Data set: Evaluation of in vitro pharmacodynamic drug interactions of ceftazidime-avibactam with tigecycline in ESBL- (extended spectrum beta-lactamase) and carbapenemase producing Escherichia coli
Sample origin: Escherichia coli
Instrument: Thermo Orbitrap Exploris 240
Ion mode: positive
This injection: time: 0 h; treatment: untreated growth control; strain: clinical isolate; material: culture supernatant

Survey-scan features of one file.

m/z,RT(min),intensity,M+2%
171.1126,1.60,9.5e5,-
86.0599,1.60,7.5e5,-
106.0497,1.60,7.3e5,-
243.1490,1.61,2.0e6,-
373.1967,1.61,9.3e5,-
170.1174,1.63,3.4e6,-
120.0654,1.63,2.8e6,-
280.1653,1.63,1.7e6,-
381.1631,1.63,1.1e6,-
188.1280,1.63,9.7e5,-
359.1810,1.64,6.6e6,-
603.3592,1.64,2.3e6,-
397.1368,1.64,8.8e5,-
434.2647,1.64,6.8e5,-
341.1705,1.64,6.6e5,-
257.1494,1.66,6.3e6,-
271.1650,1.66,4.6e6,-
243.1702,1.66,2.9e6,-
358.2334,1.66,2.8e6,-
329.2068,1.66,2.4e6,-
416.2389,1.66,2.1e6,-
359.2174,1.66,1.5e6,-
363.1911,1.66,1.5e6,-
169.0970,1.66,1.2e6,-
279.1321,1.66,8.7e5,-
297.1806,1.66,7.7e5,-
140.0704,1.66,7.0e5,-
340.2228,1.68,6.9e6,-
344.2178,1.68,6.3e6,-
552.3386,1.68,5.2e6,-
315.1912,1.68,4.7e6,-
414.2597,1.68,3.5e6,-
345.2018,1.68,3.0e6,-
305.1491,1.68,2.6e6,-
400.2440,1.68,2.4e6,-
420.2492,1.68,2.0e6,-
402.2383,1.68,1.8e6,-
411.2600,1.68,1.5e6,-
406.2334,1.68,1.4e6,-
442.2547,1.68,1.2e6,-
285.1806,1.68,1.1e6,-
228.1229,1.68,1.1e6,-
456.2699,1.68,9.4e5,-
214.1073,1.68,9.0e5,-
412.2439,1.68,8.9e5,-
425.2756,1.68,8.8e5,-
347.1806,1.68,7.9e5,-
273.1268,1.68,7.7e5,-
354.2021,1.68,6.9e5,-
589.3793,1.68,6.6e5,-
388.1867,1.68,6.5e5,-
247.1109,1.69,6.9e6,-
197.1283,1.69,6.8e6,-
225.1233,1.69,6.6e6,-
183.0915,1.69,6.2e6,-
484.2650,1.69,5.8e6,-
324.1916,1.69,5.7e6,-
291.1337,1.69,5.5e6,-
328.1865,1.69,5.4e6,-
211.1076,1.69,4.9e6,-
355.1650,1.69,4.6e6,-
174.1850,1.69,4.5e6,-
424.2440,1.69,4.3e6,-
390.2021,1.69,4.2e6,-
343.1863,1.69,4.2e6,-
123.0551,1.69,4.2e6,-
261.0902,1.69,4.2e6,-
261.1267,1.69,4.0e6,-
468.2338,1.69,3.4e6,-
183.1126,1.69,3.3e6,-
330.2021,1.69,2.8e6,-
338.2069,1.69,2.8e6,-
301.1756,1.69,2.7e6,-
370.1969,1.69,2.5e6,-
482.2493,1.69,2.5e6,-
402.2232,1.69,2.4e6,-
457.2651,1.69,2.3e6,-
288.1916,1.69,2.2e6,-
452.2176,1.69,2.2e6,-
326.1708,1.69,2.2e6,-
570.3491,1.69,2.0e6,-
377.1707,1.69,2.0e6,-
208.0967,1.69,2.0e6,-
242.1498,1.69,1.9e6,-
372.2126,1.69,1.9e6,-
413.2393,1.69,1.9e6,-
172.0967,1.69,1.9e6,-
365.1704,1.69,1.9e6,-
699.4644,1.69,1.8e6,-
602.2846,1.69,1.8e6,-
408.2126,1.69,1.8e6,-
312.1915,1.69,1.8e6,-
570.3127,1.69,1.7e6,-
293.1489,1.69,1.7e6,-
378.1480,1.69,1.7e6,-
349.1756,1.69,1.7e6,-
346.1755,1.69,1.6e6,-
329.1705,1.69,1.5e6,-
404.2179,1.69,1.4e6,-
313.1756,1.69,1.4e6,-
137.1072,1.69,1.4e6,-
371.2287,1.69,1.3e6,-
158.0810,1.69,1.2e6,-
379.1859,1.69,1.2e6,-
296.1966,1.69,1.2e6,-
254.1498,1.69,1.2e6,-
372.1917,1.69,1.1e6,-
364.1842,1.69,1.1e6,-
215.1178,1.69,1.1e6,-
325.1756,1.69,1.1e6,-
496.2762,1.69,1.0e6,-
287.1599,1.69,1.0e6,-
592.3451,1.69,1.0e6,-
323.1599,1.69,1.0e6,-
157.0970,1.69,9.9e5,-
351.1911,1.69,9.8e5,-
197.0919,1.69,9.6e5,-
478.2542,1.69,9.2e5,-
228.4166,1.69,9.1e5,-
367.1858,1.69,9.1e5,-
385.2444,1.69,8.8e5,-
308.1605,1.69,8.7e5,-
380.1578,1.69,8.6e5,-
323.1961,1.69,8.6e5,-
399.2232,1.69,8.5e5,-
216.1422,1.69,8.3e5,-
471.2811,1.69,7.7e5,-
365.2067,1.69,7.7e5,-
299.1598,1.69,7.4e5,-
464.2385,1.69,7.4e5,-
156.1017,1.69,7.3e5,-
422.2282,1.69,7.0e5,-
468.2812,1.69,6.7e5,-
322.1761,1.69,6.7e5,-
686.3986,1.69,6.3e5,-
394.1748,1.69,6.1e5,-
223.1075,1.69,6.1e5,-
620.3646,1.71,5.2e6,-
201.1232,1.71,3.2e6,-
229.1181,1.71,3.0e6,-
572.3649,1.71,2.6e6,-
669.4173,1.71,2.6e6,-
600.3959,1.71,2.4e6,-
683.4328,1.71,2.2e6,-
455.3225,1.71,2.2e6,-
685.4484,1.71,2.1e6,-
443.3227,1.71,2.1e6,-
126.0548,1.71,1.9e6,-
60.0443,1.71,1.9e6,-
782.5012,1.71,1.8e6,-
228.1340,1.71,1.6e6,-
235.1076,1.71,1.3e6,-
200.1110,1.71,1.2e6,-
310.2124,1.71,1.1e6,-
747.3909,1.71,1.1e6,-
187.1076,1.71,1.1e6,-
657.4174,1.71,1.1e6,-
618.3523,1.71,9.2e5,-
233.0953,1.71,8.9e5,-
634.3802,1.71,8.5e5,-
568.2973,1.71,8.2e5,-
231.1125,1.71,5.9e5,-
185.0919,1.72,6.6e6,-
552.3750,1.72,1.7e6,-
276.1340,1.72,1.7e6,-
482.2968,1.72,1.4e6,-
523.2577,1.72,1.4e6,-
247.1926,1.72,1.1e6,-
169.1334,1.72,8.2e5,-
227.1025,1.74,5.4e6,-
209.0920,1.74,3.4e6,-
130.0497,1.74,1.5e6,-
330.2384,1.74,1.5e6,-
246.1827,1.74,1.3e6,-
303.1547,1.74,1.1e6,-
406.1971,1.75,4.9e6,-
382.1395,1.75,4.1e6,-
784.5532,1.75,1.6e6,-
364.1289,1.75,1.0e6,-
756.5219,1.75,9.3e5,-
226.1185,1.75,7.9e5,-
150.0767,1.75,6.4e5,-
369.1654,1.77,2.2e6,-
768.5218,1.77,1.8e6,-
245.1923,1.77,1.5e6,-
881.6057,1.77,1.1e6,-
650.3750,1.77,9.3e5,-
626.3172,1.77,6.5e5,-
263.1498,1.77,6.3e5,-
573.3487,1.77,6.2e5,-
195.1127,1.78,1.6e6,-
220.1179,1.78,1.5e6,-
245.1774,1.78,1.3e6,-
129.0657,1.78,8.1e5,-
351.1548,1.78,7.9e5,-
156.1130,1.78,7.2e5,-
629.3745,1.80,2.6e6,-
88.1119,1.80,1.5e6,-
247.1897,1.80,7.4e5,-
176.0916,1.82,1.2e6,-
158.0810,1.82,1.0e6,-
175.1076,1.82,8.6e5,-
638.3209,1.82,7.4e5,-
227.0814,1.83,2.1e6,-
245.1941,1.83,1.5e6,-
192.1018,1.83,1.1e6,-
663.3589,1.83,1.0e6,-
360.1585,1.85,5.6e6,-
150.0582,1.85,3.7e6,-
272.1603,1.85,2.8e6,-
419.1811,1.85,2.4e6,-
604.3366,1.85,2.4e6,-
560.4011,1.85,1.5e6,-
179.1178,1.85,1.4e6,-
245.1781,1.85,1.2e6,-
615.3591,1.85,1.2e6,-
516.3389,1.85,9.5e5,-
167.1177,1.85,9.3e5,-
125.1071,1.85,6.2e5,-
599.3757,1.85,6.1e5,-
489.2737,1.86,2.2e6,-
510.3281,1.86,1.6e6,-
643.4381,1.86,1.4e6,-
122.0729,1.86,1.3e6,-
602.2848,1.86,1.2e6,-
149.1072,1.86,1.2e6,-
352.1324,1.86,6.7e5,-
523.2581,1.86,6.6e5,-
259.1286,1.86,5.9e5,-
137.1072,1.88,1.5e6,-
101.1072,1.89,1.6e6,-
459.2599,1.89,1.4e6,-
378.1482,1.89,9.2e5,-
251.1411,1.89,8.1e5,-
423.2600,1.89,6.5e5,-
195.0763,1.91,1.9e6,-
323.1387,1.91,1.8e6,-
212.1029,1.91,1.2e6,-
479.2627,1.91,9.2e5,-
400.2552,1.91,8.4e5,-
315.2105,1.91,7.4e5,-
631.4380,1.91,6.8e5,-
320.1238,1.92,5.8e6,-
122.0963,1.92,4.8e6,-
105.0697,1.92,4.7e6,-
199.1440,1.92,2.9e6,-
473.2755,1.92,2.7e6,-
463.2887,1.92,2.3e6,-
302.1133,1.92,1.8e6,-
507.2421,1.92,9.2e5,-
691.4497,1.92,8.9e5,-
492.2895,1.92,8.5e5,-
327.2105,1.92,8.4e5,-
564.3020,1.92,7.9e5,-
785.5563,1.92,7.0e5,-
378.2385,1.94,1.2e6,-
355.1497,1.94,7.2e5,-
403.1499,1.94,6.9e5,-
469.2289,1.94,6.9e5,-
227.1026,1.95,3.8e6,-
487.3122,1.95,1.6e6,-
582.3124,1.95,1.5e6,-
558.3493,1.95,6.6e5,-
245.1494,1.97,5.5e6,-
584.3647,1.97,5.1e6,-
340.1865,1.97,4.0e6,-
782.5373,1.97,1.8e6,-
344.2472,1.97,1.3e6,-
590.3295,1.97,1.3e6,-
681.4170,1.97,1.2e6,-
374.2284,1.97,1.1e6,-
251.1581,1.97,1.0e6,-
305.1705,1.97,8.0e5,-
521.2964,1.97,6.5e5,-
471.2446,1.98,2.5e6,-
473.2965,1.98,1.1e6,-
251.1418,1.98,9.2e5,-
201.1596,1.98,8.4e5,-
175.0864,1.98,8.2e5,-
587.3842,1.98,6.9e5,-
244.2020,1.98,6.8e5,-
251.1413,2.00,7.2e5,-
120.0806,2.02,2.2e6,-
440.1812,2.02,1.4e6,-
76.0392,2.02,9.4e5,-
298.1758,2.02,8.9e5,-
251.1573,2.03,7.9e5,-
321.1112,2.03,6.1e5,-
608.4010,2.03,5.8e5,-
182.0810,2.05,8.6e5,-
371.2072,2.05,7.5e5,-
684.4361,2.05,6.3e5,-
671.4695,2.06,5.1e6,-
366.2359,2.06,3.5e6,-
165.1021,2.06,1.4e6,-
323.1388,2.06,1.3e6,-
273.1267,2.06,9.8e5,-
314.1710,2.06,9.3e5,-
97.0759,2.06,8.2e5,-
339.1661,2.06,6.5e5,-
719.4692,2.08,1.7e6,-
76.3894,2.08,8.1e5,-
199.1804,2.09,6.1e6,-
659.4694,2.09,5.2e6,-
709.4825,2.09,3.9e6,9
382.2100,2.09,3.0e6,-
293.1130,2.09,2.6e6,-
345.2512,2.09,2.5e6,-
588.4323,2.11,5.2e6,9
672.4727,2.11,2.2e6,-
86.0948,2.11,1.9e6,-
679.4374,2.11,9.5e5,-
346.1430,2.11,8.0e5,-
231.1622,2.11,7.0e5,-
326.2435,2.11,6.3e5,-
574.4172,2.12,4.6e6,8
707.4668,2.12,1.9e6,-
622.4166,2.12,1.8e6,-
714.4273,2.12,1.1e6,-
212.1028,2.12,1.0e6,-
269.1858,2.12,8.3e5,-
585.4326,2.12,7.9e5,-
344.2718,2.12,7.9e5,-
606.3865,2.12,7.6e5,-
725.4563,2.12,7.6e5,-
367.2392,2.12,7.5e5,-
228.4186,2.12,6.8e5,-
213.1596,2.14,5.7e6,-
185.1647,2.14,2.7e6,-
247.1110,2.14,6.5e5,-
380.1945,2.16,1.2e6,-
675.4641,2.16,7.3e5,-
419.1809,2.17,2.6e6,-
369.2132,2.17,8.1e5,-
705.4515,2.17,8.0e5,-
623.4196,2.17,7.0e5,-
717.4535,2.17,6.6e5,-
392.1814,2.19,2.5e6,-
170.0810,2.19,2.4e6,-
592.3812,2.19,2.3e6,-
342.2491,2.19,2.2e6,-
342.2270,2.19,1.9e6,-
277.1218,2.19,1.0e6,-
279.1338,2.19,9.7e5,-
211.1440,2.20,2.3e6,-
670.4572,2.20,2.0e6,-
364.2202,2.20,1.6e6,-
183.1490,2.20,1.3e6,-
673.4484,2.20,6.9e5,-
347.1598,2.20,5.9e5,-
343.2358,2.22,2.2e6,-
456.2339,2.22,1.5e6,-
306.1445,2.22,1.4e6,-
102.1024,2.22,1.2e6,-
677.4219,2.22,6.2e5,-
657.4538,2.23,4.4e6,-
279.1593,2.23,1.0e6,-
647.3754,2.23,7.1e5,-
289.1544,2.25,4.7e6,-
669.4536,2.25,4.5e6,-
120.0807,2.25,3.2e6,-
372.1844,2.25,2.7e6,-
408.2491,2.25,2.1e6,-
570.3854,2.25,1.8e6,-
712.4114,2.25,1.6e6,-
215.1025,2.25,1.1e6,-
470.2969,2.25,9.3e5,-
780.5216,2.25,8.3e5,-
171.0763,2.25,7.5e5,-
594.3847,2.25,7.4e5,-
468.2337,2.25,7.1e5,-
353.1706,2.25,6.1e5,-
523.3485,2.25,6.1e5,-
280.1672,2.25,5.8e5,-
649.3435,2.26,2.7e6,8
323.1388,2.26,9.2e5,-
289.1392,2.26,7.9e5,-
497.2422,2.26,7.0e5,-
557.3329,2.26,6.8e5,-
303.1700,2.26,6.7e5,-
123.0915,2.28,7.0e5,-
219.0797,2.30,1.7e6,-
482.2970,2.30,1.5e6,-
271.1652,2.30,1.0e6,-
768.5219,2.30,9.6e5,-
135.0915,2.30,9.1e5,-
224.0917,2.30,8.6e5,-
280.1675,2.30,7.9e5,-
410.1709,2.31,1.2e6,-
231.1623,2.33,1.2e6,-
251.1418,2.33,1.2e6,-
231.1584,2.33,6.2e5,-
539.2858,2.33,6.1e5,-
601.3438,2.34,2.9e6,-
377.1454,2.34,1.1e6,-
87.0996,2.34,6.9e5,-
403.1532,2.36,9.1e5,-
677.4340,2.36,6.3e5,-
139.0501,2.37,2.9e6,-
303.1912,2.37,1.0e6,-
